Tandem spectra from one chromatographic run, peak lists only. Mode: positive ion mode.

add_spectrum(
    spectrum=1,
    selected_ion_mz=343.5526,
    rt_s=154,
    mz=[312.0464,311.0468,310.0640,295.0583,294.0285,283.0625,243.0253,230.0585,230.0141,229.0544,224.9993,217.0378,216.0405,215.0399,214.0359,197.0166,186.0529,185.0827,183.0683,183.0328,169.0354,157.0397,156.0261,155.0129,154.0295,142.0589,142.0350,140.0208,132.0453,127.0313,120.0278,116.0194,115.0345,113.0221,112.0379,86.0587],
    intensity=[2.7,9.0,3.8,2.2,2.4,2.2,3.1,7.9,4.9,100.0,2.5,5.1,3.3,5.1,38.8,11.1,17.0,2.4,8.1,2.3,22.2,5.5,11.7,10.3,3.0,3.0,27.4,2.3,2.5,13.7,9.1,7.8,2.2,2.3,20.5,10.2]
)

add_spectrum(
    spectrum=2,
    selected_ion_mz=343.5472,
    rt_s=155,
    mz=[312.0472,311.0413,310.0558,295.0539,249.0275,243.0241,230.0533,230.0161,229.0515,227.0356,223.0535,217.0385,215.0365,214.0319,212.9902,197.0145,186.0502,183.0684,183.0307,169.0321,157.0365,156.0246,155.0090,154.0275,142.0559,142.0325,132.0411,127.0289,120.0263,118.0311,116.0179,112.0358,110.0174,87.0605,86.0562,84.0079],
    intensity=[2.6,9.7,5.9,2.5,3.1,4.5,11.0,4.4,100.0,3.1,2.9,5.3,7.8,32.7,2.6,12.5,14.1,9.3,13.7,21.3,4.8,20.4,9.4,6.4,6.0,30.5,10.6,14.4,13.6,4.5,25.4,16.8,4.7,2.8,20.4,5.1]
)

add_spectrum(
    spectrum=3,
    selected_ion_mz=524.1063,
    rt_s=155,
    mz=[524.1085,426.0916,425.0833,410.1004,409.0952,408.0099,382.1139,381.1143,326.0571,314.0613,313.0529,312.0506,311.0710,310.0712,263.0192,261.0054,245.0138,244.0148,233.0191,229.0519,221.0021,217.0342,215.0421,214.0642,213.0632,211.0490,198.0426,197.0390,185.0806,183.0649,170.0591,169.0566,136.0137,120.0258,116.0174,86.0566],
    intensity=[9.0,2.4,4.7,5.2,27.5,3.4,2.5,12.2,7.3,2.2,15.1,90.0,6.0,38.3,13.1,5.1,4.2,2.5,2.2,5.4,2.1,3.4,7.0,2.6,24.4,4.6,11.4,100.0,16.7,4.1,4.9,71.8,9.1,8.7,27.1,17.0]
)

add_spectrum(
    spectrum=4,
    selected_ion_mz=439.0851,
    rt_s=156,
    mz=[439.0850,327.0559,326.0544,325.0789,324.0759,296.0953,230.0501,229.0469,213.0583,212.0471,211.0449,184.0663,183.0632,125.9954,116.0157,98.0139,86.0556],
    intensity=[71.0,5.2,36.5,10.1,56.4,3.5,4.7,39.7,2.4,10.3,100.0,5.5,49.2,3.3,21.0,4.4,32.9]
)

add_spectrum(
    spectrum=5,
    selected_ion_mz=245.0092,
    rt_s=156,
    mz=[245.0091,217.0279,172.0275,155.0004,153.9980,152.9907,130.9859,125.0089,121.0243,120.0221,103.0030,98.0121],
    intensity=[100.0,7.5,3.1,1.6,20.3,2.7,1.3,0.9,2.5,44.4,0.9,7.8]
)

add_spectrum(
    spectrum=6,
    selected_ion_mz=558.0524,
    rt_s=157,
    mz=[362.0188,361.0165,360.0141,296.0514,264.0115,263.0089,199.0459,171.0642],
    intensity=[2.2,23.6,100.0,2.4,3.4,21.8,3.5,2.8]
)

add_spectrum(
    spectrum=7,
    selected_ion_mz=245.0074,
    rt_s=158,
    mz=[245.0066,218.0273,217.0285,197.0314,172.0284,155.0017,153.9976,152.9903,148.0008,130.9854,121.0225,120.0214,103.0025,98.0104,93.0206],
    intensity=[100.0,2.2,6.6,1.6,7.2,5.9,38.1,5.0,2.7,2.8,4.4,61.5,2.4,10.6,1.5]
)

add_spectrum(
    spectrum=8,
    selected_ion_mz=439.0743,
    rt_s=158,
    mz=[439.0747,342.0712,328.0592,327.0470,326.0461,325.0717,324.0676,310.0586,296.0871,231.0516,230.0458,229.0416,215.0357,213.0531,212.0430,211.0395,209.0256,197.0306,185.0726,184.0630,183.0579,169.0493,155.0040,136.0081,127.0221,125.9926,120.0199,116.0130,110.0151,98.0111,87.0558,86.0535],
    intensity=[78.4,6.4,3.0,5.6,38.7,8.7,53.1,2.2,2.9,2.2,4.6,41.6,2.4,10.1,12.3,100.0,2.6,5.2,4.0,4.6,48.7,2.3,2.8,2.9,2.4,5.1,3.5,22.7,4.1,4.4,2.3,36.2]
)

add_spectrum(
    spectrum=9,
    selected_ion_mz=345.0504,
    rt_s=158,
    mz=[330.0297,324.0667,319.0561,261.0036,252.0296,251.0266,234.0092,233.0251,230.0439,229.0417,224.0467,223.0452,217.0451,211.0392,206.0258,183.0587,179.0488,178.0454,165.9788,161.0283,137.9971,116.0131,111.0195,110.0165,95.0129,86.0534,83.0187],
    intensity=[2.4,2.8,3.6,2.5,9.1,81.5,7.9,2.4,6.2,65.2,5.5,50.3,3.9,3.2,4.2,6.3,3.2,29.5,7.1,2.4,6.4,32.8,4.9,100.0,3.1,24.3,3.3]
)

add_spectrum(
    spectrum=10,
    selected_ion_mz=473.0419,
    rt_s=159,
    mz=[473.0428,376.0363,245.0072,230.0444,229.0417,218.0272,217.0260,120.0209],
    intensity=[8.1,6.3,10.3,11.5,100.0,2.2,16.2,6.1]
)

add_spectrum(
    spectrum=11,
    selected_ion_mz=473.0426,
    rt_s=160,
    mz=[473.0419,376.0379,342.0142,245.0076,230.0435,229.0415,217.0267,120.0209,86.0533],
    intensity=[7.6,6.8,2.1,11.9,12.0,100.0,16.0,5.3,2.4]
)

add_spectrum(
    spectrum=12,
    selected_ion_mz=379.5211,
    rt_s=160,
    mz=[373.9863,345.0149,344.0121,342.0118,326.0096,316.0072,269.0366,268.0337,247.0091,246.0111,245.0074,244.0073,229.0429,229.0051,227.9924,226.9915,218.0290,217.0268,199.0101,197.0317,194.0259,183.0232,171.0287,169.0500,169.0121,143.0471,141.0319,129.9866,120.0217,119.0307,118.0276,116.0138,103.0047,102.0050,86.0530,84.0029],
    intensity=[6.9,8.3,94.9,11.5,20.5,10.6,7.4,57.9,12.4,12.4,79.1,9.4,12.8,32.2,6.0,63.3,16.4,81.4,23.4,6.6,10.6,17.8,50.6,8.3,10.3,67.1,10.0,5.7,33.9,7.9,100.0,12.3,5.9,53.1,7.7,25.6]
)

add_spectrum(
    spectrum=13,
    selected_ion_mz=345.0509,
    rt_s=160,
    mz=[330.0313,324.0689,319.0564,279.0064,255.0422,252.0300,251.0268,244.0109,234.0054,233.0231,230.0381,229.0415,227.0639,224.0489,223.0458,217.0441,214.0234,212.0451,211.0390,206.0275,183.0555,179.0486,178.0470,165.9794,148.0038,147.0035,137.9959,129.9868,128.0445,116.0128,114.0343,111.0187,110.0172,95.0112,86.0539,83.0188],
    intensity=[3.5,2.6,3.9,2.4,7.1,7.0,74.6,3.4,8.2,2.5,4.7,72.8,5.2,4.6,56.3,5.7,2.5,2.8,4.7,3.4,4.8,2.8,29.4,7.6,2.4,4.3,7.3,3.6,2.1,40.6,3.1,4.0,100.0,2.4,23.9,2.2]
)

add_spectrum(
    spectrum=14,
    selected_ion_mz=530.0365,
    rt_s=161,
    mz=[530.0364,399.0068,376.0380,303.0042,302.0009,283.9991,274.0204,230.0444,229.0421,155.0049,127.0237,120.0213],
    intensity=[15.0,4.7,8.8,2.3,13.4,3.4,4.4,14.6,100.0,23.6,18.7,5.8]
)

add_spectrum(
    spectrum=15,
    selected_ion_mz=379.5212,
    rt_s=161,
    mz=[373.9876,345.0149,344.0150,342.0135,326.0113,316.0099,288.0281,280.0291,273.0242,269.0374,268.0340,247.0059,246.0162,245.0090,229.0379,229.0055,227.9905,226.9906,218.0282,217.0263,199.0105,185.0711,183.0206,172.0314,171.0283,169.0538,169.0121,144.0520,143.0475,120.0214,118.0280,116.0130,110.0146,102.0045,86.0530,84.0028],
    intensity=[11.6,8.6,74.3,7.4,24.2,11.6,6.7,9.7,8.3,6.3,58.1,10.0,12.2,70.5,16.2,23.7,8.9,56.6,11.5,97.1,33.7,11.7,14.4,7.5,38.1,16.1,7.9,6.6,53.5,48.3,100.0,17.9,7.3,62.5,18.9,30.4]
)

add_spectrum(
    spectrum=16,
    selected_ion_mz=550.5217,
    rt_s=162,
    mz=[399.0072,366.0406,365.0389,360.0139,338.0603,337.0586,263.0097,252.0103,245.0083,240.0528,236.0332,235.0285,231.0026,230.0006,217.0267,212.9823,183.0589,155.0047,137.0109,136.0085,132.9955,127.0244,120.0211,86.0537],
    intensity=[3.0,4.1,17.9,2.7,2.7,12.5,8.5,3.9,8.3,2.7,2.5,16.3,10.4,100.0,11.8,8.6,9.0,16.7,3.1,25.3,4.4,4.0,4.5,2.3]
)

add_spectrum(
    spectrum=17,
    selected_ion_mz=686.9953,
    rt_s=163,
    mz=[685.0344,684.0371,678.9894,646.9883,618.9732,588.0262,587.5261,569.0256,535.5056,535.0034,533.9578,441.0378,440.0353,358.9966,349.9599,343.0275,331.0140,308.9945,287.9793,244.0085,230.0450,229.9988,229.0421,217.9843,216.9761,211.9986,207.0105,190.0040,188.9943,185.0008,183.0595,170.9932,166.9994,157.0198,120.0215,86.0536],
    intensity=[48.5,30.3,4.1,3.6,4.8,5.2,3.7,6.4,6.5,7.1,6.9,8.8,31.3,5.5,3.7,5.4,17.7,6.8,11.9,4.3,13.5,4.8,100.0,18.6,19.0,12.5,6.2,4.0,8.3,8.4,6.8,4.9,9.5,5.2,12.7,4.6]
)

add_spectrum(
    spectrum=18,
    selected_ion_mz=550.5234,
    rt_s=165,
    mz=[400.0098,399.0081,366.0420,365.0395,360.0152,338.0566,337.0578,263.0110,252.0107,245.0077,240.0514,236.0313,235.0296,233.0166,230.9994,230.0009,229.0424,218.0291,217.0271,215.0322,212.9831,211.0408,183.0591,155.0054,137.0108,136.0086,132.9957,127.0240,120.0211,116.0126,86.0537],
    intensity=[2.1,5.1,3.7,19.5,4.5,3.8,14.3,10.2,5.0,9.8,2.7,2.9,20.3,2.1,11.8,100.0,3.3,2.5,13.9,4.9,11.1,2.4,11.7,20.5,2.2,34.2,4.7,5.6,6.7,4.3,4.1]
)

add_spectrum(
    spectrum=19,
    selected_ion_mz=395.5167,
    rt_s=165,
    mz=[389.9870,383.0389,376.0157,342.0237,318.9964,317.9871,302.0048,286.0347,267.0454,260.9950,253.0094,245.0114,239.0112,233.0133,230.0457,229.0430,228.9850,217.0267,216.9844,202.9805,193.0070,185.0173,183.0037,169.0497,157.0023,156.0044,155.0040,145.0048,136.0096,129.9994,120.0216,116.0134,115.0281,114.0316,110.0179,86.0528],
    intensity=[10.1,10.8,11.1,11.4,9.6,20.4,15.5,9.6,13.9,34.4,12.0,31.4,19.0,32.9,18.0,100.0,39.9,34.6,21.9,22.2,10.5,14.9,10.3,10.0,20.0,20.7,22.8,49.8,90.6,23.5,49.2,57.0,9.7,10.1,21.7,28.0]
)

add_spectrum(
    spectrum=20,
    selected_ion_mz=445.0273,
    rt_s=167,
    mz=[417.0061,400.0117,399.0087,384.0439,383.0417,371.0283,365.0410,360.0168,342.0165,337.0584,314.0259,302.0034,286.0368,264.0130,263.0104,260.9959,254.0252,246.0141,245.0094,236.0308,235.0293,230.0450,229.0438,218.0318,217.0284,183.0600,155.0058,137.0114,136.0087,127.0246,120.0219,118.9907,116.0133,91.0091,86.0536],
    intensity=[2.2,9.3,34.3,11.2,62.7,3.3,2.5,3.7,2.3,2.6,2.2,3.6,14.8,3.8,19.2,3.4,2.3,2.1,21.9,9.3,58.1,8.1,72.4,4.1,25.9,4.4,17.7,13.0,100.0,13.3,13.5,4.2,7.7,2.9,8.2]
)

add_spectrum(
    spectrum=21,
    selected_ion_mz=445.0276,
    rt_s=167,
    mz=[400.0112,399.0081,384.0449,383.0427,371.0211,365.0398,360.0141,342.0140,337.0587,314.0277,302.0031,287.0385,286.0387,270.0143,264.0109,263.0118,260.9987,246.0120,245.0087,236.0320,235.0290,230.0459,229.0429,218.0308,217.0279,183.0597,156.0093,155.0060,137.0116,136.0093,127.0243,120.0222,118.9904,116.0145,91.0094,86.0538],
    intensity=[9.0,38.7,14.3,62.2,2.1,2.3,3.4,2.0,2.2,2.2,3.1,2.3,14.1,2.3,2.1,18.5,2.5,3.0,25.1,8.0,61.5,9.6,64.3,3.7,26.4,2.2,2.3,20.4,7.1,100.0,11.4,10.4,5.1,4.1,3.1,8.5]
)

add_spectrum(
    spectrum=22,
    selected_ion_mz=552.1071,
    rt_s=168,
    mz=[552.1060,439.0786,421.0739,365.0404,342.0728,337.0597,325.0722,324.0715,244.9957,230.0454,230.0017,229.0431,217.0270,215.0354,212.9855,212.0405,211.0412,200.0407,184.0620,183.0599,155.0049,136.0087,125.9942,120.0214,98.0114,86.0543],
    intensity=[78.6,7.5,2.4,5.4,11.2,2.3,5.2,23.5,3.4,13.0,16.0,100.0,2.4,2.9,2.1,3.7,36.3,3.2,4.3,28.3,3.7,4.2,3.5,2.8,2.5,19.9]
)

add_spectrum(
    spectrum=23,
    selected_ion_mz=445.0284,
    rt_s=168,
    mz=[400.0119,399.0095,384.0443,383.0428,371.0287,365.0393,360.0170,342.0172,337.0597,287.0395,286.0360,269.0182,264.0157,263.0115,254.0230,249.0145,246.0146,245.0080,236.0351,235.0297,233.0140,230.0467,229.0435,218.0299,217.0283,155.0052,137.0111,136.0090,127.0242,120.0222,118.9900,116.0134,91.0093,86.0546],
    intensity=[7.6,34.8,13.8,57.9,3.0,3.3,5.8,2.3,3.7,2.5,12.2,2.1,2.5,19.6,2.7,2.0,3.2,20.4,8.3,57.6,2.0,7.8,64.1,2.5,21.9,17.2,8.6,100.0,10.9,10.9,3.8,2.7,2.3,7.8]
)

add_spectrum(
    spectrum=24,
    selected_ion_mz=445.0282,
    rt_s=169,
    mz=[417.0128,400.0086,399.0084,389.0326,385.0393,384.0463,383.0432,365.0472,360.0164,302.0028,291.0337,287.0388,286.0368,270.0114,264.0131,263.0107,254.0270,252.0118,246.0107,245.0090,236.0337,235.0302,230.0458,229.0441,218.0317,217.0285,183.0619,155.0065,137.0116,136.0094,132.0373,127.0243,120.0220,118.9912,116.0136,86.0534],
    intensity=[2.6,7.0,30.1,2.1,2.1,11.9,51.7,2.0,2.8,3.1,2.0,2.0,19.4,2.8,2.7,17.5,2.7,2.6,4.7,22.4,6.4,53.3,6.4,57.8,3.0,25.5,2.8,15.4,9.0,100.0,2.4,9.7,11.7,5.5,6.0,6.8]
)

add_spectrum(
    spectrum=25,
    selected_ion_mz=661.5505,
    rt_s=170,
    mz=[584.0424,583.0404,497.0746,496.0717,476.0614,475.5577,455.0457,397.0517,383.0417,354.9893,342.0130,299.0354,298.0302,296.0512,280.0304,246.9961,246.0000,244.9943,244.0096,242.0330,230.0026,229.0445,217.0309,204.9963,199.0119,197.0330,195.0214,171.0301,169.0527,167.0381,136.0081,120.0220,116.0146,101.0209,86.0546,84.0034],
    intensity=[6.4,16.2,3.8,16.0,3.6,4.1,4.1,9.4,3.0,2.9,5.6,2.8,13.6,4.3,3.3,3.1,10.6,100.0,7.4,3.6,4.8,5.5,3.5,3.2,11.8,7.8,5.0,8.4,7.2,3.0,2.9,8.0,3.4,7.5,14.8,4.9]
)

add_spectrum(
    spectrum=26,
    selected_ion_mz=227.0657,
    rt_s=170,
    mz=[227.0653,224.9326,200.0841,199.0850,199.0536,184.0064,183.0661,182.0661,182.0166,181.0719,181.0054,171.0293,164.0612,154.0827,153.0313,143.0449,126.0369,125.0594,122.0359,115.0361,114.0377,113.0152,112.9751,100.8837,98.0504,94.0199,86.0548,84.9977],
    intensity=[100.0,1.5,1.3,17.2,1.3,1.4,3.1,20.5,1.8,1.8,2.7,3.4,1.5,13.6,2.1,1.7,2.8,2.2,1.3,1.5,17.5,2.7,1.8,2.2,3.7,2.0,42.8,1.3]
)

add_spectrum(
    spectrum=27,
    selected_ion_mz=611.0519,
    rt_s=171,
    mz=[584.0470,583.0437,492.0814,464.0633,455.0449,425.0592,395.0740,355.9747,354.9878,344.0143,342.0149,296.0519,295.0468,287.0107,259.0297,245.9974,244.9951,242.0334,230.0018,229.0429,226.9941,217.0285,215.0348,198.0354,197.0338,195.0185,181.0112,173.9808,169.0515,147.9890,125.9934,120.0223,116.0147,101.0215,86.0543,84.0042],
    intensity=[5.2,13.5,3.0,2.4,5.7,4.1,9.2,3.0,3.2,3.2,6.3,12.9,5.1,12.8,5.8,11.7,100.0,3.4,5.3,8.5,3.1,4.8,3.1,2.8,17.6,5.7,3.3,7.9,15.1,2.5,2.9,7.4,3.2,5.6,12.6,2.8]
)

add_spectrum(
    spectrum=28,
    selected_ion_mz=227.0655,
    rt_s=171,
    mz=[227.0649,225.0263,201.8358,201.0867,200.0798,199.0854,197.9689,184.9879,183.0735,182.0658,181.0148,180.9439,180.0153,155.0834,154.0821,141.0381,138.0474,126.0272,124.9745,115.0395,114.0365,114.0157,106.9951,103.0030,98.0492,93.0265,87.0591,86.0543],
    intensity=[100.0,1.0,0.9,1.0,1.0,11.2,1.4,1.3,1.5,11.3,4.2,1.3,1.6,0.9,8.6,1.4,1.7,2.4,1.4,1.1,7.4,1.8,1.3,1.5,2.7,1.0,1.9,41.6]
)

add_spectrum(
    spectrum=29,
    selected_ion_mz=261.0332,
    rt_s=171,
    mz=[261.0325,234.0559,233.0510,216.0338,189.0644,188.0510,170.0227,148.0064,136.0094,132.0196,121.0259,120.0221,114.0361,113.9888,112.9783,106.0199,105.0198,103.0061,91.0092,86.0545],
    intensity=[90.0,2.7,14.3,14.2,2.9,14.2,6.9,3.1,3.1,5.6,10.3,100.0,3.5,5.7,6.1,2.8,3.1,2.9,3.2,31.6]
)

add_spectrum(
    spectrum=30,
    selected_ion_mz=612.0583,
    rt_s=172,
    mz=[584.0433,583.0419,455.0455,395.0735,345.0192,344.0153,342.0163,326.0133,298.0687,296.0544,295.0453,288.0130,287.0115,259.0306,247.0055,245.9994,244.9958,229.0435,229.0075,226.9927,217.0282,200.0516,199.0480,199.0119,197.0332,195.0191,174.9849,173.9821,171.0665,169.0523,125.9939,120.0227,118.0283,101.0227,86.0546,84.0032],
    intensity=[13.1,38.6,13.3,13.8,16.4,74.2,18.2,6.4,18.4,14.4,5.8,15.5,88.5,31.3,6.5,14.0,100.0,11.6,8.9,25.9,18.5,9.7,66.4,16.3,20.3,10.8,6.6,68.5,31.3,18.9,7.7,21.7,8.3,8.9,15.0,8.3]
)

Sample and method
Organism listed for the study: Escherichia coli
Instrument: maXis 4G
Medium: tryptic soy broth
Extract: solid-phase extraction, methanol eluate
Material: culture supernatant
Data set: AMG Bloom Attack
Accession: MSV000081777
